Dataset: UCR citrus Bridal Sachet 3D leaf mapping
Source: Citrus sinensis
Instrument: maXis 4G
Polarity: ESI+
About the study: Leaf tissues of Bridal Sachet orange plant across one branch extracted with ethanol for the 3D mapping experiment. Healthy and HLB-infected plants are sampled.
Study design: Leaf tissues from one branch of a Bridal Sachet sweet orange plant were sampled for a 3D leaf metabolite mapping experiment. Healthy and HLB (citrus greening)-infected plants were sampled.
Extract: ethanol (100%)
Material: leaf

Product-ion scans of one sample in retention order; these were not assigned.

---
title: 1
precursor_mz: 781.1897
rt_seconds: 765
masses: [781.189, 355.077, 521.135, 371.101, 225.051, 357.063, 373.108, 446.160, 445.114, 149.053, 777.544, 695.999, 306.821, 448.132, 529.834, 227.033, 641.495, 190.902]
heights: [1000, 78, 59, 53, 47, 45, 41, 41, 34, 33, 33, 31, 28, 28, 28, 27, 27, 26]

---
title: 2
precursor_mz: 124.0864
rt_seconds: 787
masses: [124.087, 123.965, 123.094, 124.035, 123.077, 124.017]
heights: [1000, 110, 102, 55, 26, 14]

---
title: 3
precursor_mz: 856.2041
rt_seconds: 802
masses: [856.207, 357.069, 373.099, 371.098, 299.065, 447.125, 359.024, 301.061, 357.109, 445.107, 361.035, 448.123, 354.991, 446.119, 227.018, 300.059, 430.094, 854.258]
heights: [1000, 164, 154, 110, 82, 76, 71, 69, 69, 64, 63, 63, 62, 59, 53, 48, 48, 48]

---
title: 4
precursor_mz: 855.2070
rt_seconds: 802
masses: [855.204, 373.096, 446.119, 371.103, 355.068, 372.101, 299.064, 447.131, 356.072, 225.041, 285.008, 357.065, 430.087, 301.060, 445.119, 286.005, 223.070, 375.112]
heights: [1000, 176, 153, 148, 137, 122, 106, 104, 101, 98, 97, 73, 71, 70, 63, 61, 52, 48]

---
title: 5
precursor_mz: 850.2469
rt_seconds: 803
masses: [371.103, 285.009, 299.057, 445.117, 359.030, 807.993, 355.066, 356.070, 446.117, 357.065, 519.136, 149.046, 223.064, 373.093, 266.997, 429.086, 225.048, 301.058]
heights: [1000, 636, 636, 615, 502, 484, 393, 353, 258, 222, 218, 211, 200, 189, 175, 160, 156, 149]

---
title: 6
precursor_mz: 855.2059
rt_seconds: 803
masses: [855.205, 371.099, 373.099, 225.044, 447.128, 355.071, 300.061, 299.069, 372.104, 445.126, 356.065, 357.065, 446.135, 285.009, 430.087, 852.106, 852.258, 375.080]
heights: [1000, 199, 155, 123, 114, 111, 104, 100, 93, 81, 76, 76, 69, 65, 60, 55, 53, 52]

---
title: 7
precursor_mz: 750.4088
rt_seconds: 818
masses: [709.382, 710.386, 711.379, 712.382, 693.346, 694.346, 331.144, 487.191, 695.345, 271.085, 631.426, 713.380, 696.345, 441.292, 203.062, 219.097, 290.225, 388.213]
heights: [1000, 535, 342, 206, 145, 125, 81, 79, 70, 67, 63, 43, 43, 40, 37, 37, 35, 33]

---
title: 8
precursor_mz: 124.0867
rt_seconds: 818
masses: [124.086, 123.964, 123.094, 124.036, 124.117, 122.966, 122.843, 122.951]
heights: [1000, 194, 71, 41, 18, 17, 11, 10]

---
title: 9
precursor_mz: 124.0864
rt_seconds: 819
masses: [124.087, 123.966, 124.036, 123.085, 123.058, 122.968]
heights: [1000, 125, 119, 67, 40, 19]

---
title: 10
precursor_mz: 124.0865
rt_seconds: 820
masses: [124.087, 123.965, 123.090, 124.035]
heights: [1000, 152, 66, 55]

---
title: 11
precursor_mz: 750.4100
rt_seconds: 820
masses: [709.381, 710.385, 711.381, 693.351, 712.382, 694.354, 695.353, 387.210, 471.152, 713.379, 487.178, 331.140, 521.223, 490.178]
heights: [1000, 473, 458, 189, 169, 104, 76, 76, 50, 42, 38, 36, 34, 32]

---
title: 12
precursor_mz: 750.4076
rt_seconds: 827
masses: [709.380, 710.386, 711.379, 693.348, 694.354, 712.379, 331.146, 491.157, 677.281, 472.156, 571.238, 747.526]
heights: [1000, 369, 338, 139, 86, 82, 53, 51, 39, 38, 30, 30]

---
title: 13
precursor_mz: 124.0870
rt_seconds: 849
masses: [124.086, 106.067]
heights: [1000, 29]

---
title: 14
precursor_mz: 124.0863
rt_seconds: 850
masses: [124.086, 123.963, 124.036, 123.092, 124.061]
heights: [1000, 288, 152, 110, 20]

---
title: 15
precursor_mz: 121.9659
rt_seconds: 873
masses: [121.965, 95.056]
heights: [1000, 21]

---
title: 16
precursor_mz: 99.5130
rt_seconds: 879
masses: [97.011, 88.005, 88.110, 89.005, 84.937, 98.006, 78.998, 89.951, 74.939]
heights: [1000, 492, 130, 90, 74, 74, 72, 53, 44]

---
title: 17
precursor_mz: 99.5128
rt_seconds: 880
masses: [97.010, 88.005, 98.009, 89.002, 87.986, 89.114, 74.939]
heights: [1000, 597, 262, 195, 108, 108, 49]

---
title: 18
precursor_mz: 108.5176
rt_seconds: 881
masses: [96.011, 98.016, 78.000, 85.005, 87.005, 103.958, 106.010]
heights: [1000, 641, 385, 359, 359, 308, 308]

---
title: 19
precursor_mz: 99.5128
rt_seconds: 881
masses: [97.010, 88.005, 98.008, 87.005, 89.000, 96.010, 78.001, 97.028, 84.996, 92.949]
heights: [1000, 946, 814, 449, 210, 195, 181, 146, 137, 63]

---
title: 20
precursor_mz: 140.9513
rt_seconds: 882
masses: [140.951, 118.967, 116.976, 118.934, 98.975, 131.950, 83.929, 108.961, 113.962, 134.995, 132.928, 112.967, 114.956]
heights: [1000, 238, 219, 158, 138, 113, 93, 77, 68, 64, 58, 51, 45]

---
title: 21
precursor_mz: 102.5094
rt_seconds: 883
masses: [88.023, 97.028, 79.019, 100.029, 74.939, 98.008]
heights: [1000, 247, 189, 67, 59, 50]

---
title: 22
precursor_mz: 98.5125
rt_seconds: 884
masses: [96.010, 87.005, 88.024, 86.009, 95.011, 77.998, 89.949]
heights: [1000, 668, 134, 131, 79, 44, 42]

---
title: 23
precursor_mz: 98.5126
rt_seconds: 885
masses: [87.005, 96.010, 97.009, 86.007, 90.950, 87.070, 88.027, 79.021, 88.954, 88.006, 78.002]
heights: [1000, 804, 188, 110, 100, 80, 65, 59, 55, 49, 37]

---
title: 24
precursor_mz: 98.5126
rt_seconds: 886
masses: [96.010, 87.005, 97.010, 86.008, 88.007, 90.947, 88.025, 92.942, 95.012]
heights: [1000, 647, 189, 148, 139, 101, 53, 38, 38]

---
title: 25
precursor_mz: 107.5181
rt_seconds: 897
masses: [87.005, 96.009, 99.949, 81.936, 90.948, 86.008, 89.947, 95.011, 91.940, 78.002, 79.054]
heights: [1000, 383, 201, 129, 105, 63, 63, 63, 61, 56, 44]

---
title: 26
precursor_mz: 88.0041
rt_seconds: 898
masses: [86.007, 78.001, 79.018, 77.004]
heights: [1000, 976, 390, 232]

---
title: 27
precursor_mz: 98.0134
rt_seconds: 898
masses: [87.005, 96.010, 77.004, 77.999, 88.004, 90.934, 79.002, 86.101, 86.939, 90.950, 86.018]
heights: [1000, 301, 120, 87, 62, 53, 51, 42, 35, 35, 31]

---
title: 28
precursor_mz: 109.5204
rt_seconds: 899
masses: [87.005, 96.010, 78.001, 99.953, 88.004, 97.012, 99.015, 86.009, 105.016, 90.948]
heights: [1000, 406, 132, 96, 90, 77, 71, 65, 56, 33]

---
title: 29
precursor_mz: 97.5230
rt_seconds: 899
masses: [87.006, 96.010, 90.948, 78.010, 86.007, 95.011, 88.004]
heights: [1000, 265, 231, 97, 74, 68, 55]

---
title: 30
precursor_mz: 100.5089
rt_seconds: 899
masses: [87.005, 96.010, 78.000, 90.946, 97.010]
heights: [1000, 573, 354, 160, 97]

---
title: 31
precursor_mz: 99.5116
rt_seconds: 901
masses: [87.006, 96.010, 97.013, 90.952, 98.006, 89.005, 78.002, 88.013]
heights: [1000, 351, 210, 120, 53, 42, 36, 35]
